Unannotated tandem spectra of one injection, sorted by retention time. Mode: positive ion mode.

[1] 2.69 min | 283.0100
283.0101:100
209.0779:2
133.0855:1
195.0987:1
123.0415:1

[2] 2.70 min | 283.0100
265.1565:100
209.0504:66
177.1183:64
133.1735:55
223.1965:35
89.0965:33
195.0887:33
237.2059:23
123.0912:22
225.1505:20
239.1900:13
247.2350:13
167.1930:11
264.3326:11
200.9997:10
185.1879:10
221.2017:10
137.0881:9
181.1656:9
153.0912:8
251.2321:8
240.9929:8
135.0785:8
105.0878:8
255.2453:8
168.9199:7
191.1567:7
139.1386:7
205.1229:6
266.0571:5
249.2586:5
219.2001:5
193.2220:5
212.9779:5
211.1562:5
125.1560:4

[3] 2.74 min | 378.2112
378.2105:100
361.2168:22
360.2780:16
99.1260:9
115.0151:8
318.1163:8
123.0298:7
97.0864:7
157.1209:7
113.0187:7
101.1289:6
290.2753:6
248.1575:5
141.0648:4
296.1809:4
111.0767:4
343.3840:3
297.0829:3
319.1976:3
193.1633:3
320.1985:3
332.2743:3
181.2099:3
295.2704:3
317.3085:3
159.1513:2
347.1866:2
142.1168:2
342.7788:2
289.2967:2
291.1400:2
262.2818:2
316.1968:2
153.0973:2
247.1795:2
231.1635:2

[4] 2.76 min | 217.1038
173.1771:100
199.1034:65
189.1670:32
175.1966:31
155.0467:17
157.0583:9
158.1425:9
181.0930:5
175.9643:4
109.1305:4
143.0499:4
111.0615:3
173.9801:3

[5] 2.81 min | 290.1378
290.1345:100
273.1187:57
168.0620:52
227.0790:11
272.3001:9
169.0727:6
255.1548:2
271.1821:2
185.1599:2

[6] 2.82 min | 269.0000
104.9918:100
186.9949:27
186.9114:13
181.0830:11
123.0413:6

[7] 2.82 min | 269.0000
186.9864:100
251.1594:29
181.0982:17
123.1133:9
209.1391:6
233.1995:5
252.1291:4
211.0970:3
169.2048:3
223.2038:3

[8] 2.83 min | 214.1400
196.0788:100
186.2358:27
155.0280:14
154.1160:12
152.0680:9
184.1548:9
170.1853:6
123.1024:5
140.1717:5
126.0257:5
172.1938:4
157.0639:4
173.0877:4
128.0984:3
139.0963:3

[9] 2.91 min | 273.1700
255.1582:100
256.1663:29
227.2039:29
215.1351:17
231.1527:16
213.1579:14
245.2301:14
229.1773:10
241.2935:8
237.2382:7
173.2150:7
185.1848:7
189.1538:7
199.2262:6
211.2580:6
175.0629:6
203.2332:6
201.1061:5
171.1832:5
143.1174:5
157.1968:5
167.1916:4
190.9878:4
151.1921:4
217.2191:4
137.1780:4

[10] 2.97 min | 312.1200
312.1155:100
264.1488:21
253.1429:2
221.1066:2
269.0743:1
151.1114:1

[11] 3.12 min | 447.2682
431.2310:100
430.4763:36
413.2833:30
318.2479:24
169.0766:23
157.0006:16
115.0351:14
99.0707:14
113.1290:13
371.2708:12
97.0553:12
111.0850:11
123.1121:11
141.0389:10
429.3656:9
109.1291:9
301.1447:8
187.0611:7
125.1370:7
381.2142:6
403.2149:6
393.1307:6
397.2158:6
137.1166:6
171.1728:6
388.3534:5
385.2513:5
155.1625:5
139.1189:5
374.2450:5
373.1890:5
165.1510:5
204.1702:5
131.0893:5
375.3673:4
153.1407:4

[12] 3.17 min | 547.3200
547.3138:100
529.4052:51
530.2836:50
417.3162:28
528.7559:23
512.3172:16
489.3942:12
459.2412:11
487.3853:11
538.6420:10
357.1834:8
503.1128:7
515.3484:7
473.3219:7
511.2793:6
449.2329:6
470.5721:5
269.1667:5
227.1252:5
416.0506:5
501.2299:5
359.3408:5
403.2306:5
443.3433:5
333.0629:4
447.2592:4
253.1750:4
471.3853:4
287.2131:4
429.1775:4
457.5287:4
123.1189:4
453.3636:4
211.0664:4
343.2078:4
496.1734:4

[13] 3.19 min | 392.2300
375.1336:100
374.2421:67
357.1476:36
157.0952:30
113.0827:23
337.0843:23
98.9781:21
97.0742:19
204.0643:16
115.0989:14
123.1443:11
127.0580:10
373.3929:10
111.0698:10
341.2740:9
332.1932:9
203.0468:9
262.1250:8
109.0995:8
334.2302:8
169.0687:7
171.1486:7
148.9671:7
137.0495:7
329.3166:6
125.1148:6
347.3358:6
101.0189:6
139.0856:6
280.1581:6
279.1546:6
346.3495:5
153.1649:5
304.1829:5
356.2805:5
215.0810:5

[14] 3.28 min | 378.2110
378.2061:100
361.2568:55
360.3272:50
115.0953:37
248.1682:37
99.0455:35
97.0385:32
113.0465:30
157.1245:26
141.0357:23
101.0533:21
111.1353:19
123.1670:16
343.2477:14
318.2975:11
139.1805:9
137.1154:8
315.3181:8
273.2065:8
95.1021:7
171.1056:7
319.8608:6
231.1902:6
346.2805:5
359.6685:5
301.2064:5
165.1262:5
311.2540:5
179.1149:4
332.1883:4
151.1812:4
262.2981:4
308.1924:3
316.3529:3
327.2885:3
314.2823:3

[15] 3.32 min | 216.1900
100.0621:100
198.1438:79
199.1898:62
175.0655:7
158.0083:6
174.2142:6
104.1308:5
180.1083:4

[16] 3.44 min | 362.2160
345.2505:100
344.3823:28
99.0618:17
113.0805:17
157.0566:16
123.1353:10
101.1395:9
141.0928:7
302.1928:7
327.2543:6
232.2337:6
115.0894:5
303.2043:5
285.0695:4
201.0500:4
127.0847:4
295.2242:4
271.1578:4
153.1186:3
133.0639:3
215.2062:3
318.3737:3
326.3621:3
171.1839:3
316.3855:3

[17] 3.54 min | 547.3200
547.3162:100
529.3831:57
530.2695:55
417.2631:29
528.7111:25
512.3303:15
487.1940:15
489.2965:12
459.1157:12
357.1330:11
471.3410:9
511.3349:9
473.2747:8
515.2297:8
538.8031:7
449.0407:7
485.2752:7
401.2533:6
503.4225:6
501.4529:6
311.2086:5
433.2445:5
470.2558:5
227.1573:5
343.3489:5
267.2377:4
362.1759:4
301.2724:4
359.2089:4
427.1877:4
341.1720:4
441.2565:4
319.2560:4
405.2612:4
169.1105:3
153.0792:3

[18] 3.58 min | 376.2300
359.1877:100
157.0557:54
341.2207:37
99.0560:33
358.3540:27
97.1142:11
113.1191:10
123.0640:7
169.1536:7
141.0531:6
111.0222:6
316.0607:5
299.1810:5
317.0058:5
109.0866:5
313.2775:5
357.2593:5
340.3217:4
301.0789:4
246.2193:4
125.0411:4
331.2552:4
359.8368:4
171.0807:3
215.1209:3
181.1492:3
137.1503:3

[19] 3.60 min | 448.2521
431.2115:100
430.4272:42
318.2234:40
169.0759:31
413.2408:28
115.0484:22
99.0321:19
157.1617:18
97.0327:16
141.1694:16
123.0555:13
113.0535:13
385.2020:11
109.1215:10
371.2729:10
429.3732:10
204.1888:9
187.1304:8
381.1918:8
388.3173:8
432.0938:8
165.1424:8
155.1723:7
301.2285:7
125.0796:7
111.1352:7
183.2192:7
101.1086:7
397.2879:6
171.1348:6
127.0141:6
403.3398:5
137.1579:5
357.3122:5
153.1884:5
229.1342:5

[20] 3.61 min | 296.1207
278.1943:100
277.1737:92
279.2749:30
260.2473:16
149.1826:11
253.1211:10
123.0586:10
238.2243:10
249.1824:9
259.1997:8
165.1545:7
268.1270:7
254.1995:6
237.1328:6
235.2796:6
236.1720:6
137.0874:6
171.1336:5
261.2289:5
250.2545:5
181.2032:5
179.2005:4
180.2118:4
267.2055:4
150.1749:4
221.1673:4
191.2279:4
194.0911:4
151.1846:3
218.1275:3
163.1548:3
210.2079:3
124.9820:3

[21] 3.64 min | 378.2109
361.1571:100
360.2519:99
99.0612:73
97.0315:68
115.0707:58
113.0953:56
157.0534:51
248.2238:49
343.2245:41
101.0442:39
111.1320:38
137.1043:27
123.1286:24
141.0795:23
318.2478:22
109.0560:17
131.0796:16
342.3457:15
153.1752:14
95.0935:14
139.0179:14
231.1209:13
295.2384:13
301.0882:13
155.0391:12
178.8052:12
171.1339:11
311.2518:10
315.3109:10
159.1760:10
332.2837:9
333.2426:9
224.2421:9
142.1442:8
202.9065:8
287.1805:7

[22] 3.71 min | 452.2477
434.2517:100
396.0875:46
435.3155:39
388.1877:35
392.1789:20
433.3184:17
113.0845:17
99.0332:17
395.1452:17
123.0608:13
157.0211:12
417.2180:11
443.8704:10
394.2337:10
97.1278:9
115.0251:9
393.0351:8
418.2249:8
111.1000:7
321.2383:7
401.3205:6
141.0822:6
124.9984:6
322.1933:6
406.2783:6
378.2513:6
352.2382:5
363.1415:5
408.2911:5
295.3677:5
391.2116:5
181.1512:4
279.1289:4
422.2810:4
139.0089:4
389.2066:4

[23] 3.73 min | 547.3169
530.3229:100
529.4207:78
417.2253:38
528.6801:29
512.2901:19
487.2781:18
489.3764:15
515.1720:14
459.3560:11
473.2856:11
449.2209:10
511.5548:9
361.0973:8
285.0580:7
427.2472:7
501.4790:7
485.4145:6
418.2591:6
401.2501:6
470.2887:6
266.9347:6
538.2774:5
471.1770:5
374.2471:5
168.9731:5
265.2581:5
269.1793:5
245.1054:5
503.3862:5
500.4691:5
359.2549:4
502.5713:4
321.3708:4
341.2930:4
303.3211:4
441.0909:4

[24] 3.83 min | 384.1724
253.0623:100
279.1215:4
366.2220:4

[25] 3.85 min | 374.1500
374.1544:100
176.0812:24
177.0848:6
148.0497:1

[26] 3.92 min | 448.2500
431.2285:100
430.4232:46
318.1546:34
413.2242:33
169.1186:33
115.0157:19
123.1275:18
99.0900:17
157.0373:15
113.0349:15
97.0616:14
371.1168:13
109.0620:13
204.1831:12
429.2653:10
111.0342:10
397.3077:10
381.3174:10
125.1348:10
141.0726:9
385.2904:9
171.1656:9
143.0185:8
187.1484:8
403.0721:8
127.1104:7
137.1468:7
395.3162:7
392.2177:6
165.0669:6
101.1046:6
432.1732:6
139.0517:6
374.2273:6
301.1968:5
229.1360:5

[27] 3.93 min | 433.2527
417.1622:100
399.2017:34
416.2628:32
99.0293:17
157.1210:16
113.0791:14
415.2430:12
377.0016:12
378.0180:11
374.1222:10
123.0929:10
153.1509:9
304.1772:8
111.0277:8
357.0937:8
125.0205:8
168.9768:8
115.1218:7
139.1559:7
389.2954:7
383.2708:7
97.0422:6
371.3222:6
321.1269:5
137.1231:5
140.9909:5
388.3576:5
191.0927:5
341.1107:5
227.1284:5
229.0482:4
398.2577:4
167.1450:4
173.1507:4
323.1951:4
100.9869:4

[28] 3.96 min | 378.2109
361.1494:100
360.2173:85
99.0307:67
115.0967:65
97.0871:56
113.0327:55
248.1172:37
123.0998:36
111.1370:30
140.9872:30
101.0391:29
157.0775:23
343.1600:23
318.2317:22
155.1306:20
171.0904:13
95.1306:12
231.2112:11
139.1690:11
85.0833:11
190.9946:10
319.3647:9
181.0876:9
125.0503:9
137.0809:9
369.6894:9
287.1681:9
179.1749:9
83.0344:8
342.1862:8
109.1133:8
177.1375:8
257.0145:8
167.0003:8
237.9442:7
363.2504:7

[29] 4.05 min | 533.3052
515.2681:100
516.3043:61
524.8683:50
473.4158:33
403.2381:23
498.2958:22
497.4922:18
475.2606:14
435.1103:11
465.2536:11
343.2531:10
487.3974:10
459.3642:10
457.2936:9
489.2734:9
345.1435:9
445.4358:8
456.3694:8
471.3972:8
419.2191:8
401.2702:7
472.7966:7
229.1718:6
195.1470:6
417.1565:6
333.2724:6
393.2067:6
329.2364:6
305.1395:6
347.3213:6
331.3093:6
527.1276:6
360.2662:6
431.3841:6
387.3029:5
327.3196:5

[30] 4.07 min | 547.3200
547.3132:100
530.2985:96
529.3423:90
417.2124:51
418.2624:30
528.5201:18
512.3004:16
487.2712:12
489.3202:11
538.7889:9
459.3235:8
503.4899:6
483.9735:6
473.2799:5
471.2149:5
485.4258:5
359.1708:5
443.3085:5
449.1978:5
431.2259:4
501.4449:4
470.2881:4
321.3759:4
397.3368:4
415.4080:4
235.0706:4
265.1853:4
511.2844:4
447.2546:3
472.3392:3
416.2630:3
303.1142:3
433.1886:3
317.1562:3
403.1521:3
341.3483:3

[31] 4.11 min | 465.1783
433.1685:100
387.2058:60
409.1123:31
331.1516:4

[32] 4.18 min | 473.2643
473.2694:100
455.2878:73
456.2842:37
343.2078:15
437.2194:14
438.2328:13
385.2208:13
454.3436:12
399.2761:10
230.2111:10
413.2462:10
415.1646:8
427.3376:7
283.1091:7
341.3028:7
417.2323:7
253.1223:6
329.1824:6
428.2309:6
327.1720:6
441.1874:5
464.6948:5
383.2274:5
269.1212:5
342.2814:5
313.1814:5
375.1010:5
429.2693:5
255.1745:5
267.1759:5
281.0474:5
227.0576:5
136.9439:5
123.1232:5
409.4910:4
398.3941:4

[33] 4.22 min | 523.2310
465.2455:100
505.4253:72
463.2343:54
504.4876:21
435.3297:17
323.2514:16
409.3865:15
393.3480:15
392.1235:13
307.1267:13
477.3553:13
407.2650:12
279.1859:11
449.4324:11
337.2754:10
253.1595:10
461.4087:10
293.3675:10
365.4073:10
309.2159:10
423.3085:10
251.1682:9
377.2032:8
379.2709:8
464.3588:8
479.3473:8
425.1837:8
237.2046:8
295.1859:8
277.2644:8
433.3470:7
339.2834:7
351.2892:7
487.3179:7
275.1651:6
349.1869:6

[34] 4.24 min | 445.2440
427.2384:100
428.2331:61
429.0698:61
436.6946:34
385.1481:21
410.2755:16
409.1268:16
357.3057:11
387.3122:11
399.2569:10
313.2198:9
195.0644:8
315.0845:7
389.2341:7
403.3755:7
329.1131:7
271.1161:6
371.2267:6
325.2299:5
401.1394:5
295.0816:5
369.1490:5
347.1244:5
139.1341:4
340.7738:4
355.3547:4
239.1692:4
255.0299:4
237.2343:4
333.1816:4
305.1922:4
417.4852:4
373.2171:4
382.2379:4
400.3271:3
181.1511:3

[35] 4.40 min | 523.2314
465.2291:100
505.3791:23
463.3680:8
504.4738:7
393.3569:4
311.3406:4
435.3522:4
491.1247:4
349.1895:4
449.2514:3
323.3796:3
479.3532:3
363.3329:3
337.2285:3
409.2345:3
506.3489:3

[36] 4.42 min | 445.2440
427.2521:100
429.1086:61
428.2429:54
436.8137:21
399.2606:12
410.3919:12
347.2592:12
385.2810:11
409.2956:11
313.2945:9
387.2366:9
371.2519:8
357.2881:8
369.2123:7
195.0655:7
315.2669:7
382.2824:7
137.1018:6
255.0982:6
341.1808:6
403.3818:6
401.2711:5
400.2946:5
223.1425:5
389.1950:5
239.2423:5
355.3185:4
367.3695:4
325.2887:4
331.2825:4
193.1624:4
413.3042:4
197.1149:3
257.1273:3
429.8008:3
333.1601:3

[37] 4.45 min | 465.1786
433.1998:100
387.1886:61
409.1217:26
331.1866:4

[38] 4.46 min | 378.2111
360.2344:100
361.1406:94
99.0589:73
115.0908:69
157.0547:64
322.0111:64
113.1484:52
97.0685:47
123.1192:45
101.0848:43
321.0846:41
248.1886:38
111.1046:33
141.1100:30
343.1433:26
137.0883:26
319.2483:23
154.9984:22
231.1091:20
171.0730:18
318.1322:17
85.0883:16
290.2461:16
139.1362:16
109.0152:14
359.2455:14
215.0726:13
191.2260:13
131.1483:12
348.2482:12
93.0855:12
315.1485:12
142.0816:11
333.2333:11
342.2035:10
213.1349:10

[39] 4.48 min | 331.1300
331.1301:100
275.0598:51
175.0237:33
231.0607:19
313.1523:8
83.0798:5
227.0983:5
181.1371:3
101.0542:2
201.0710:2
314.2072:2

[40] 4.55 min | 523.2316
465.1777:100
505.4005:14
504.7639:8
463.2575:6
323.1128:5
506.2655:4
433.3023:4
335.2919:4
341.3199:4
466.0965:4
307.3835:3
407.3756:3
309.2128:3

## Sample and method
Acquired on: LTQ Velos ETD
Preparation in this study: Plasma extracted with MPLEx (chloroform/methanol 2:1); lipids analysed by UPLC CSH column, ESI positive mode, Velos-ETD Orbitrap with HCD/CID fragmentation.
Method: LC-MS/MS lipidomics, positive mode
Run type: pooled QC
Dataset: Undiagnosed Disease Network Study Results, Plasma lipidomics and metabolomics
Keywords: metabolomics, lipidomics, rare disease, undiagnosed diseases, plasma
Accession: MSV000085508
